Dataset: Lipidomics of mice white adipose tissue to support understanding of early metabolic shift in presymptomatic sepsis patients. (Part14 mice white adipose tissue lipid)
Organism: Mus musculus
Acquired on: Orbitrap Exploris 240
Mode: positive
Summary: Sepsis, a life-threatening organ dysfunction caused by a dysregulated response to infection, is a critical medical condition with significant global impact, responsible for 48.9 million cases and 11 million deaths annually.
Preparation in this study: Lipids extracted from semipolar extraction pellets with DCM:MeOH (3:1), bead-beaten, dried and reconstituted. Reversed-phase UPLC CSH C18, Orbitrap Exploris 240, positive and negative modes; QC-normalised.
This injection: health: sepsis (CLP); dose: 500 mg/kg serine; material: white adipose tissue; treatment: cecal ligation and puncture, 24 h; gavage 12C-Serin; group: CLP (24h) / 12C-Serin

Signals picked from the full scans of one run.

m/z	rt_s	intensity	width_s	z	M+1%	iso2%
1078.399	808	3.3e5	5	-	-	-
1078.199	808	3.0e5	4	-	-	-
821.649	808	2.0e5	3	-	-	-
624.556	809	1.6e6	5	1	44	-
629.512	809	1.3e6	4	1	39	-
645.486	809	5.2e5	4	1	44	-
1101.818	809	4.5e5	6	-	-	-
911.513	809	3.9e5	4	-	-	-
1101.617	809	3.8e5	3	-	-	-
1078.600	809	3.6e5	4	-	-	-
792.306	809	3.5e5	5	-	-	-
1067.393	809	2.9e5	5	-	-	-
902.007	809	2.9e5	5	-	-	-
891.997	809	2.7e5	3	-	-	-
940.366	809	2.4e5	4	-	-	-
972.293	809	2.3e5	3	-	-	-
1124.631	809	2.0e5	5	-	-	-
848.272	809	1.4e6	6	-	-	-
368.425	809	7.1e5	20	-	-	-
288.922	809	4.3e5	17	-	-	-
1102.018	809	3.6e5	3	-	-	-
930.859	809	3.1e5	5	-	-	-
1090.409	809	2.9e5	5	-	-	-
930.691	809	2.9e5	5	-	-	-
1113.623	809	2.8e5	3	-	-	-
777.233	809	2.3e5	8	-	-	-
496.421	809	2.0e5	9	-	-	-
690.567	810	4.2e5	3	-	-	-
1136.436	810	3.8e5	5	-	-	-
901.839	810	3.6e5	5	-	-	-
808.747	810	2.8e5	5	-	-	-
1113.424	810	2.8e5	4	-	-	-
512.415	810	2.6e5	12	-	-	-
774.637	810	2.6e5	5	-	-	-
1344.239	810	2.6e5	8	-	-	-
808.893	810	2.3e5	7	-	-	-
1136.640	810	2.2e5	4	-	-	-
1175.282	810	4.2e5	7	-	-	-
950.205	810	4.2e5	5	-	-	-
1124.833	810	3.8e5	6	-	-	-
